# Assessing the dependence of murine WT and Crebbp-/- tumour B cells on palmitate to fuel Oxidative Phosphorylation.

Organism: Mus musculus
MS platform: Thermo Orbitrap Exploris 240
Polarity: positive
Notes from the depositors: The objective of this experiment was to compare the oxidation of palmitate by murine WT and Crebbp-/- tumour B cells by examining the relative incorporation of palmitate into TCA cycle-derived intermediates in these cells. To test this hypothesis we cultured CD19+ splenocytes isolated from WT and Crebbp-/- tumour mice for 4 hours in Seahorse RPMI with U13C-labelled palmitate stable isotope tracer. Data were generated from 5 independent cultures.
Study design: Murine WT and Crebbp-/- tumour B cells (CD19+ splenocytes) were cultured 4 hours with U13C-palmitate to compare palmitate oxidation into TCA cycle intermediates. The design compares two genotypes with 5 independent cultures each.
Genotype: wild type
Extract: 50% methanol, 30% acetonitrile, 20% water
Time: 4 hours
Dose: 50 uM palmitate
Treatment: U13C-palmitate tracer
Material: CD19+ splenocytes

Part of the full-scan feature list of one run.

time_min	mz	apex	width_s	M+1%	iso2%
4.55	207.127	6.7e4	22	-	-
4.57	204.129	3.5e5	13	-	-
4.57	204.131	1.4e5	17	-	-
4.57	215.094	1.3e5	9	-	-
4.57	206.136	1.2e5	16	-	-
4.57	327.008	9.7e4	224	-	-
4.57	420.332	4.7e4	67	-	-
4.61	188.128	6.0e4	19	-	-
4.63	194.085	5.6e5	6	-	-
4.64	242.223	7.5e4	51	-	-
4.64	406.222	6.2e4	147	-	-
4.66	103.087	9.8e5	3	-	-
4.66	194.084	8.5e5	6	-	-
4.66	98.071	5.5e5	3	-	-
4.66	119.082	4.3e5	4	-	-
4.66	101.071	3.1e5	4	-	-
4.66	514.312	2.7e5	19	-	-
4.66	124.087	2.4e5	3	-	-
4.66	87.100	9.2e4	16	-	-
4.67	343.190	2.4e5	16	16	-
4.67	210.079	6.4e4	23	-	-
4.69	267.174	5.3e4	43	-	-
4.72	370.234	2.0e5	25	24	-
4.72	164.092	1.3e5	19	-	-
4.72	515.316	9.6e4	13	-	-
4.72	132.106	6.3e4	10	-	-
4.72	126.091	5.3e4	61	-	-
4.74	212.099	6.5e5	4	-	-
4.74	212.103	2.8e5	7	-	-
4.74	132.104	1.8e5	4	-	-
4.74	118.088	1.1e5	9	-	-
4.74	212.106	9.3e4	9	-	-
4.74	227.200	7.0e4	194	-	-
4.74	171.116	5.8e4	7	-	-
4.74	223.169	5.3e4	190	-	-
4.75	124.087	4.2e5	4	-	-
4.75	101.071	2.2e5	5	-	-
4.75	122.071	1.1e5	8	-	-
4.78	212.089	2.9e5	28	-	-
4.78	212.138	5.1e4	19	-	-
4.80	100.077	1.3e5	6	-	-
4.81	194.085	7.9e5	7	-	-
4.85	95.061	8.8e5	7	-	-
4.86	194.118	9.0e5	52	-	-
4.88	175.071	4.8e4	11	-	-
4.92	133.032	2.8e5	13	-	-
4.92	532.269	7.5e4	11	-	-
4.94	186.124	4.2e5	56	-	-
4.94	133.072	6.4e4	10	-	-
4.96	239.106	1.8e5	4	-	-
4.96	361.146	1.4e5	12	-	-
4.97	212.090	2.8e5	22	-	-
5.00	181.134	4.8e4	66	-	-
5.05	103.087	7.0e5	4	-	-
5.05	252.163	5.6e5	15	9	-
5.05	101.071	2.0e5	4	-	-
5.05	124.087	1.0e5	5	-	-
5.05	140.082	7.2e4	7	-	-
5.05	87.055	6.1e4	20	-	-
5.05	97.076	5.3e4	9	-	-
5.05	115.087	5.0e4	7	-	-
5.08	190.107	3.7e5	65	-	-
5.10	176.128	5.6e4	14	-	-
5.11	85.076	5.6e5	4	-	-
5.11	103.087	4.9e5	4	-	-
5.11	98.071	3.1e5	4	-	-
5.13	212.089	2.8e5	38	-	-
5.13	253.216	5.5e4	46	-	-
5.14	194.085	9.2e5	7	-	-
5.14	186.124	4.2e5	5	-	-
5.14	139.050	1.5e5	25	-	-
5.16	212.099	6.1e5	5	-	-
5.16	189.074	1.1e5	12	-	-
5.17	95.061	9.6e5	21	-	-
5.19	138.055	1.2e5	16	-	-
5.19	383.205	1.0e5	79	-	-
5.21	188.071	8.7e5	13	-	-
5.21	416.185	2.0e5	12	22	-
5.21	171.116	6.3e4	10	-	-
5.22	212.107	7.4e4	10	-	-
5.24	186.124	4.3e5	7	-	-
5.24	486.281	2.1e5	186	-	-
5.25	194.118	9.6e5	23	-	-
5.28	95.061	1.0e6	6	-	-
5.28	215.094	1.5e5	38	-	-
5.28	657.256	5.0e4	22	-	-
5.30	261.121	8.7e4	51	-	-
5.30	224.113	8.1e4	15	-	-
5.30	238.092	5.0e4	130	-	-
5.31	120.066	1.3e5	76	-	-
5.31	176.092	6.8e4	68	-	-
5.33	382.201	5.4e5	165	-	-
5.33	186.124	4.8e5	7	-	-
5.33	212.088	3.3e5	14	-	-
5.33	212.033	6.0e4	49	-	-
5.35	194.085	9.9e5	7	-	-
5.36	190.107	4.4e5	16	-	-
5.36	203.085	5.5e4	45	-	-
5.36	166.086	5.5e4	25	-	-
5.36	166.975	5.2e4	52	-	-
